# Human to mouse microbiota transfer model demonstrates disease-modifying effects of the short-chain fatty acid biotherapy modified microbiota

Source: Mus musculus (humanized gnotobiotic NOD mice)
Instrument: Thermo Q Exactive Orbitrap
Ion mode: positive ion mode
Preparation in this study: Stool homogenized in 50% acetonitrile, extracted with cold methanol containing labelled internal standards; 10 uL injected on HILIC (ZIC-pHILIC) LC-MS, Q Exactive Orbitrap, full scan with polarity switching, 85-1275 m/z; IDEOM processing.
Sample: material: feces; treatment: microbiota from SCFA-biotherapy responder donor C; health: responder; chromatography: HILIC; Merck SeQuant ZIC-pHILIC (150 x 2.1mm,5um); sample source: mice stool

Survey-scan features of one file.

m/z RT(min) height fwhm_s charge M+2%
510.355 4.51 1.1e6 9 - -
386.291 4.52 3.1e6 32 - -
484.272 4.52 1.2e6 6 - -
444.296 4.54 2.6e6 15 - -
376.224 4.54 2.3e6 34 - -
491.374 4.54 2.1e6 14 - -
466.322 4.54 1.6e6 26 - -
494.353 4.54 9.7e5 32 - -
797.469 4.54 9.6e5 6 - -
474.364 4.55 9.7e5 10 - -
493.237 4.55 9.3e5 12 - -
455.350 4.57 2.5e6 48 - -
375.274 4.57 2.1e6 31 - -
561.329 4.57 1.9e6 21 - -
518.350 4.57 1.6e6 32 - -
416.247 4.57 1.2e6 40 - -
114.092 4.58 2.3e6 8 - -
943.527 4.58 2.0e6 19 1 -
253.071 4.58 9.9e5 6 - -
422.229 4.58 9.6e5 17 - -
503.338 4.60 2.0e6 12 - -
517.302 4.60 1.5e6 29 - -
614.232 4.60 1.2e6 19 - -
333.207 4.60 1.2e6 61 - -
375.250 4.60 1.1e6 11 - -
930.506 4.60 1.0e6 13 - -
305.187 4.61 3.9e6 27 - -
428.266 4.61 3.9e6 42 - -
416.171 4.61 2.5e6 9 - -
306.134 4.61 1.9e6 20 - -
382.260 4.61 1.2e6 14 - -
384.275 4.61 1.1e6 19 - -
407.239 4.61 1.1e6 24 - -
368.218 4.61 9.6e5 28 - -
605.315 4.61 9.6e5 10 - -
377.290 4.63 1.8e6 20 - -
622.317 4.63 1.7e6 27 - -
407.204 4.63 1.5e6 26 - -
520.281 4.63 1.4e6 18 - -
255.087 4.63 1.4e6 8 - -
649.347 4.63 1.0e6 21 - -
516.300 4.64 4.5e6 32 - -
430.317 4.64 3.6e6 13 - -
428.300 4.64 3.2e6 8 1 -
272.114 4.64 2.1e6 5 - -
437.304 4.64 1.7e6 28 - -
314.233 4.64 1.7e6 5 - -
379.306 4.64 1.4e6 18 - -
418.262 4.64 1.2e6 18 - -
244.202 4.64 9.3e5 9 - -
402.285 4.66 3.3e6 6 - -
374.245 4.66 2.9e6 12 - -
448.281 4.66 2.7e6 14 - -
477.272 4.66 2.3e6 30 - -
357.206 4.66 1.4e6 27 - -
306.190 4.66 1.1e6 24 - -
462.227 4.66 1.0e6 10 - -
446.231 4.66 1.0e6 29 - -
442.316 4.66 1.0e6 10 - -
621.314 4.67 4.1e6 33 - -
411.238 4.67 2.2e6 33 - -
444.262 4.67 1.8e6 13 - -
386.254 4.67 1.7e6 14 - -
525.266 4.67 1.1e6 22 - -
430.280 4.67 1.1e6 43 - -
346.259 4.69 3.8e6 46 - -
603.304 4.69 3.4e6 35 1 -
400.270 4.69 3.2e6 5 1 -
450.297 4.69 2.6e6 5 - -
329.233 4.69 2.4e6 5 - -
434.257 4.69 2.2e6 6 - -
395.244 4.69 2.2e6 6 - -
417.203 4.69 1.5e6 53 - -
310.210 4.69 1.3e6 14 - -
571.308 4.69 1.1e6 5 - -
390.201 4.69 1.1e6 6 - -
599.403 4.69 1.1e6 5 - -
445.233 4.69 1.0e6 23 - -
311.161 4.69 9.9e5 7 - -
303.135 4.69 9.4e5 14 - -
460.292 4.71 3.0e6 6 1 -
609.330 4.71 2.6e6 6 1 -
547.312 4.71 2.2e6 10 - -
331.249 4.71 1.9e6 6 - -
404.211 4.71 1.8e6 9 - -
375.217 4.71 1.8e6 24 - -
388.187 4.71 1.8e6 22 - -
607.314 4.71 1.8e6 9 - -
325.201 4.71 1.7e6 27 - -
466.291 4.71 1.6e6 5 - -
611.345 4.71 1.4e6 8 - -
402.195 4.71 1.3e6 7 - -
545.294 4.71 1.1e6 8 - -
394.227 4.71 1.0e6 43 - -
390.286 4.71 9.7e5 19 - -
511.256 4.71 9.6e5 9 - -
586.342 4.72 4.7e6 19 1 -
423.275 4.72 3.8e6 9 1 -
349.259 4.72 2.1e6 7 - -
412.242 4.72 2.0e6 41 - -
650.343 4.72 1.8e6 7 - -
405.221 4.72 1.4e6 5 - -
429.237 4.72 1.2e6 9 - -
524.262 4.72 1.2e6 23 - -
406.228 4.72 1.0e6 12 - -
446.226 4.72 1.0e6 8 - -
573.324 4.72 1.0e6 5 - -
589.291 4.72 1.0e6 14 - -
410.255 4.72 9.7e5 14 - -
410.164 4.74 2.3e6 9 - -
470.230 4.74 1.7e6 9 - -
239.165 4.74 1.1e6 24 - -
369.227 4.75 1.2e6 47 - -
247.133 4.75 1.0e6 11 - -
377.268 4.78 2.0e6 7 - -
624.449 4.78 1.3e6 5 - -
422.326 4.78 1.1e6 19 - -
439.358 4.80 2.3e6 9 1 -
504.370 4.81 9.9e5 5 - -
442.377 4.83 3.1e6 7 - -
342.240 4.83 1.1e6 9 - -
438.299 4.83 1.1e6 7 - -
391.287 4.84 3.6e6 6 - -
357.301 4.84 3.5e6 9 - -
341.171 4.84 3.2e6 21 - -
279.172 4.84 3.1e6 9 - -
520.367 4.84 2.8e6 8 1 -
338.277 4.84 1.8e6 9 - -
630.300 4.84 1.5e6 20 - -
380.218 4.84 1.3e6 10 - -
472.352 4.84 1.2e6 7 - -
361.296 4.84 1.1e6 16 - -
355.266 4.84 1.0e6 11 - -
338.209 4.84 9.8e5 5 - -
251.165 4.86 3.3e6 11 - -
424.307 4.86 3.0e6 29 - -
413.175 4.86 2.9e6 9 - -
373.278 4.86 2.2e6 6 - -
328.223 4.86 1.9e6 10 - -
402.250 4.86 1.5e6 25 - -
191.092 4.86 1.4e6 18 - -
439.256 4.86 1.3e6 9 - -
313.177 4.86 1.2e6 54 - -
431.279 4.86 1.2e6 15 - -
221.154 4.86 1.1e6 13 - -
532.295 4.86 1.1e6 6 - -
379.306 4.86 1.0e6 14 - -
329.172 4.86 1.0e6 22 - -
511.256 4.86 9.3e5 7 - -
327.217 4.87 3.8e6 21 - -
277.130 4.87 3.1e6 7 - -
362.172 4.87 2.5e6 10 - -
181.086 4.87 2.3e6 11 - -
393.227 4.87 2.2e6 11 - -
345.229 4.87 2.1e6 11 - -
319.166 4.87 2.1e6 10 - -
265.155 4.87 2.0e6 15 - -
364.188 4.87 1.9e6 15 - -
342.203 4.87 1.7e6 10 - -
343.188 4.87 1.4e6 18 - -
294.155 4.87 1.4e6 8 - -
473.234 4.87 1.4e6 5 - -
367.210 4.87 1.3e6 13 - -
273.184 4.87 1.3e6 26 - -
361.222 4.87 1.3e6 15 - -
404.265 4.87 1.3e6 6 - -
307.191 4.87 1.2e6 95 - -
350.173 4.87 1.2e6 22 - -
404.182 4.87 1.1e6 14 - -
373.200 4.87 1.1e6 35 - -
448.172 4.87 1.0e6 8 - -
275.186 4.87 1.0e6 23 - -
292.213 4.87 1.0e6 9 - -
347.243 4.89 4.4e6 6 - -
364.270 4.89 3.8e6 6 - -
338.173 4.89 2.5e6 7 - -
400.270 4.89 2.4e6 16 - -
336.193 4.89 2.2e6 8 - -
137.096 4.89 1.7e6 8 - -
300.181 4.89 1.7e6 15 - -
405.220 4.89 1.6e6 6 - -
343.211 4.89 1.6e6 12 - -
219.139 4.89 1.4e6 16 - -
289.179 4.89 1.4e6 15 - -
486.224 4.89 1.2e6 9 - -
316.224 4.89 1.2e6 26 - -
376.233 4.89 1.1e6 6 - -
257.175 4.89 1.1e6 8 - -
393.168 4.89 1.1e6 10 - -
385.222 4.89 1.0e6 30 - -
545.293 4.89 1.0e6 5 - -
378.171 4.89 9.9e5 15 - -
410.226 4.89 9.2e5 30 - -
425.241 4.90 4.6e6 7 - -
332.183 4.90 4.4e6 7 - -
410.164 4.90 3.8e6 6 - -
332.219 4.90 3.1e6 7 - -
397.199 4.90 3.1e6 9 - -
446.277 4.90 2.4e6 6 - -
389.172 4.90 2.3e6 12 - -
